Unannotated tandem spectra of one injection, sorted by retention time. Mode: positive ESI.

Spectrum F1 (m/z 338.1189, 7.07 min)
peak_mz = [105.037, 149.065, 163.084, 197.017, 215.033, 338.118]
RelativeIntensity = [335, 188, 282, 218, 234, 999]

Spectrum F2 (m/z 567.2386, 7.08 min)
peak_mz = [83.089, 85.102, 89.063, 121.068, 133.089, 147.082, 150.069, 165.094, 177.118, 188.106, 233.085, 241.221, 247.214, 291.242, 337.118, 347.121, 348.126, 371.236, 375.147, 407.220, 445.198, 446.201, 451.245, 495.277, 539.296, 564.381, 565.351, 567.238]
RelativeIntensity = [9, 7, 27, 22, 52, 7, 12, 14, 25, 8, 18, 11, 24, 18, 8, 224, 46, 14, 8, 12, 123, 32, 11, 8, 9, 10, 22, 999]

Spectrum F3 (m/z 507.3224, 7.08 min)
peak_mz = [85.106, 89.064, 93.075, 105.037, 121.069, 133.091, 149.065, 149.095, 150.068, 165.096, 177.117, 207.058, 247.214, 285.076, 291.245, 353.206, 363.191, 371.228, 407.220, 451.215, 451.245, 452.250, 495.271, 504.312, 504.378, 504.813, 505.314, 507.324]
RelativeIntensity = [19, 54, 23, 44, 76, 54, 154, 17, 20, 19, 35, 26, 37, 29, 22, 26, 22, 31, 42, 21, 49, 23, 23, 204, 18, 161, 90, 999]

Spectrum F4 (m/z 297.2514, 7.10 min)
peak_mz = [67.058, 71.089, 79.058, 81.073, 83.090, 93.073, 95.089, 97.069, 105.038, 107.088, 109.105, 121.105, 123.121, 135.121, 151.151, 153.132, 158.195, 169.127, 169.163, 179.008, 183.143, 184.146, 186.226, 197.018, 215.030, 251.244, 261.232, 279.242]
RelativeIntensity = [95, 54, 80, 206, 117, 229, 324, 70, 53, 117, 258, 177, 65, 229, 57, 349, 112, 83, 376, 54, 999, 113, 123, 90, 173, 165, 56, 59]

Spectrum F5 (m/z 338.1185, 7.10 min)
peak_mz = [105.035, 149.065, 215.026, 277.106, 338.119]
RelativeIntensity = [236, 189, 295, 238, 999]

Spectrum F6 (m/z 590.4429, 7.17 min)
peak_mz = [85.105, 87.046, 89.062, 93.074, 121.070, 133.090, 135.085, 147.082, 149.101, 163.079, 163.115, 165.096, 177.117, 191.113, 209.123, 221.149, 247.185, 247.212, 248.215, 261.231, 291.240, 292.246, 305.262, 335.264, 447.277, 573.411, 574.423, 587.369]
RelativeIntensity = [143, 95, 488, 72, 357, 999, 104, 113, 247, 76, 73, 384, 457, 87, 187, 87, 75, 708, 263, 110, 792, 290, 110, 117, 168, 243, 126, 74]

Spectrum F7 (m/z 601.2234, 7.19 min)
peak_mz = [89.063, 133.089, 149.062, 163.080, 177.119, 233.086, 234.088, 261.118, 365.149, 381.106, 382.110, 383.115, 409.136, 479.182, 480.192, 601.223]
RelativeIntensity = [6, 14, 12, 12, 6, 203, 29, 19, 20, 253, 47, 9, 6, 40, 9, 999]

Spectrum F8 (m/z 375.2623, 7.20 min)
peak_mz = [105.037, 149.064, 353.209, 371.221, 375.262]
RelativeIntensity = [53, 266, 104, 135, 999]

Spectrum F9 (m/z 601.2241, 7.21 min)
peak_mz = [105.039, 133.091, 149.065, 163.080, 233.085, 234.089, 261.117, 365.145, 381.107, 382.110, 383.112, 409.140, 421.138, 479.183, 480.189, 481.192, 599.379, 601.224]
RelativeIntensity = [7, 9, 14, 11, 210, 20, 17, 15, 235, 58, 7, 6, 8, 88, 27, 6, 7, 999]

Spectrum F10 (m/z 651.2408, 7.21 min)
peak_mz = [337.115, 338.119, 339.121, 649.470]
RelativeIntensity = [999, 196, 26, 114]

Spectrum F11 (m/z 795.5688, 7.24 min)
peak_mz = [89.065, 133.090, 177.120, 337.109, 792.615, 793.555, 795.570]
RelativeIntensity = [7, 12, 8, 5, 5, 24, 999]

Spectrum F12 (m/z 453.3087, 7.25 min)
peak_mz = [80.059, 89.066, 105.037, 133.088, 149.066, 163.032, 174.074, 177.118, 215.032, 233.077, 241.224, 251.059, 251.089, 277.106, 428.293, 450.298, 450.804, 451.301, 453.309]
RelativeIntensity = [41, 48, 63, 52, 62, 36, 33, 47, 31, 47, 52, 38, 36, 56, 33, 413, 290, 78, 999]

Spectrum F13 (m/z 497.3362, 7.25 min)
peak_mz = [89.065, 95.088, 105.041, 133.090, 177.119, 207.062, 291.241, 333.200, 375.211, 397.189, 415.191, 433.206, 451.220, 472.325, 494.259, 494.328, 494.543, 494.578, 494.830, 495.332, 495.581, 497.335]
RelativeIntensity = [51, 23, 19, 92, 39, 34, 20, 18, 31, 37, 35, 94, 20, 23, 23, 180, 22, 57, 170, 60, 23, 999]

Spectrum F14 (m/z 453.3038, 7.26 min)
peak_mz = [89.062, 133.090, 149.062, 177.057, 177.115, 207.059, 233.071, 240.119, 251.063, 251.085, 277.103, 296.194, 389.269, 428.279, 450.294, 450.796, 451.298, 453.304]
RelativeIntensity = [140, 132, 43, 30, 54, 66, 57, 32, 44, 40, 60, 31, 35, 31, 484, 252, 132, 999]

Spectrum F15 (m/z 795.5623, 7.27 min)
peak_mz = [89.063, 133.088, 177.116, 792.610, 793.547, 795.562]
RelativeIntensity = [5, 9, 5, 7, 6, 999]

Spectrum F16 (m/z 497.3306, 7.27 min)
peak_mz = [89.061, 125.100, 133.088, 177.117, 241.223, 251.082, 285.077, 415.194, 433.207, 451.209, 459.305, 494.320, 494.573, 494.824, 495.328, 495.582, 497.331]
RelativeIntensity = [57, 16, 66, 43, 28, 18, 16, 65, 85, 27, 23, 176, 54, 159, 38, 30, 999]

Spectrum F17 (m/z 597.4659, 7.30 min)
peak_mz = [71.088, 85.104, 89.062, 111.120, 127.148, 131.073, 133.088, 134.090, 135.082, 149.062, 163.078, 177.115, 183.213, 221.143, 233.078, 251.084, 262.997, 283.181, 381.100, 385.177, 407.057, 409.063, 415.262, 428.272, 479.174, 595.324, 595.388, 597.474]
RelativeIntensity = [83, 169, 525, 47, 47, 65, 999, 75, 63, 101, 86, 445, 67, 53, 202, 47, 49, 50, 125, 89, 108, 69, 85, 114, 86, 58, 378, 61]

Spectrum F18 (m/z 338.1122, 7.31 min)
peak_mz = [126.046, 145.019, 149.060, 161.068, 163.027, 163.079, 179.003, 181.041, 183.082, 189.045, 205.091, 207.056, 225.069, 227.105, 233.071, 249.124, 251.083, 275.191, 277.099, 295.109, 296.191, 296.700, 318.211, 321.124, 338.111]
RelativeIntensity = [121, 129, 111, 282, 201, 94, 87, 148, 284, 178, 159, 547, 93, 190, 331, 145, 999, 101, 518, 123, 122, 94, 388, 370, 486]

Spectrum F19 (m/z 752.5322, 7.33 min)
peak_mz = [751.528, 752.531]
RelativeIntensity = [999, 379]

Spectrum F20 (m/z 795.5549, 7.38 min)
peak_mz = [133.088, 795.555]
RelativeIntensity = [7, 999]

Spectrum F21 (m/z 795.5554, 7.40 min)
peak_mz = [133.087, 795.555]
RelativeIntensity = [8, 999]

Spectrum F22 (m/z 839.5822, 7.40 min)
peak_mz = [89.062, 133.088, 501.271, 835.625, 836.640, 839.584]
RelativeIntensity = [6, 14, 5, 5, 5, 999]

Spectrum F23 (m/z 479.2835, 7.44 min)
peak_mz = [85.103, 89.061, 109.006, 133.087, 137.002, 147.023, 155.013, 163.019, 175.018, 177.115, 183.213, 191.013, 193.066, 200.998, 219.008, 220.012, 237.018, 238.100, 266.128, 275.072, 283.179, 293.082, 294.165, 322.194, 328.150, 349.144, 465.390, 477.326]
RelativeIntensity = [27, 119, 25, 150, 473, 49, 25, 20, 28, 58, 21, 180, 59, 89, 999, 95, 104, 30, 25, 65, 73, 97, 23, 47, 30, 59, 22, 51]

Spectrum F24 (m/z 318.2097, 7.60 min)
peak_mz = [89.027, 105.035, 106.038, 119.005, 139.054, 145.020, 148.062, 149.061, 150.064, 151.068, 161.069, 163.029, 181.040, 183.080, 189.043, 205.093, 207.056, 215.031, 225.067, 227.107, 233.072, 251.084, 252.092, 277.101, 296.194, 301.210, 303.116, 318.210]
RelativeIntensity = [35, 284, 168, 50, 73, 70, 39, 511, 321, 40, 171, 167, 125, 152, 83, 250, 227, 55, 88, 185, 342, 336, 47, 248, 109, 50, 39, 999]

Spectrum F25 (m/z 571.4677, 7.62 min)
peak_mz = [71.088, 85.103, 89.062, 90.065, 99.118, 113.134, 117.093, 127.150, 133.088, 134.091, 141.165, 163.079, 177.114, 178.118, 183.212, 221.140, 227.239, 239.154, 261.112, 271.266, 283.179, 315.293, 327.204, 337.109, 371.231, 372.235, 553.438, 554.444]
RelativeIntensity = [29, 100, 513, 42, 41, 44, 25, 31, 999, 74, 25, 36, 432, 29, 160, 69, 32, 32, 30, 69, 56, 51, 56, 34, 218, 45, 170, 51]

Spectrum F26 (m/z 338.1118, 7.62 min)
peak_mz = [161.066, 183.076, 197.014, 207.051, 215.026, 227.110, 251.084, 277.091, 338.112]
RelativeIntensity = [240, 295, 422, 290, 293, 395, 999, 315, 955]

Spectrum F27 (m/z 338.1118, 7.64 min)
peak_mz = [105.036, 178.999, 205.089, 207.058, 251.081, 277.097, 338.111]
RelativeIntensity = [205, 231, 200, 322, 317, 303, 999]

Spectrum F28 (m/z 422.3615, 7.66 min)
peak_mz = [71.088, 85.104, 86.107, 89.061, 133.087, 134.090, 134.985, 151.100, 152.997, 162.981, 163.080, 177.113, 180.992, 183.215, 195.126, 199.000, 239.153, 240.157, 387.231]
RelativeIntensity = [233, 135, 77, 999, 630, 100, 60, 128, 203, 227, 59, 129, 574, 48, 104, 86, 223, 88, 66]

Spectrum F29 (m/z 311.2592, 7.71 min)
peak_mz = [105.035, 149.061, 179.005, 215.029, 311.258]
RelativeIntensity = [427, 999, 39, 44, 193]

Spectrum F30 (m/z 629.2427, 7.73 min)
peak_mz = [89.062, 133.087, 149.063, 163.078, 177.115, 221.140, 261.112, 262.116, 283.186, 287.092, 325.200, 337.109, 338.109, 407.060, 409.059, 409.130, 410.133, 411.139, 415.254, 435.095, 507.208, 508.203, 611.479, 627.416, 627.445, 629.241]
RelativeIntensity = [57, 117, 22, 34, 41, 13, 204, 44, 13, 21, 44, 19, 14, 27, 11, 242, 55, 16, 27, 19, 101, 31, 22, 13, 18, 999]

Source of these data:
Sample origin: Homo sapiens
MS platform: maXis
Preparation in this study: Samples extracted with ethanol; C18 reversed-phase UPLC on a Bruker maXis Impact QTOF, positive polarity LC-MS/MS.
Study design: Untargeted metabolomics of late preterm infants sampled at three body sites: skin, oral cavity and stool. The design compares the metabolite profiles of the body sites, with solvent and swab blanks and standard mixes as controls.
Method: C18 RP-UPLC maXis Impact positive mode
Clinical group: healthy late preterm infant
Material: oral cavity swab
Repository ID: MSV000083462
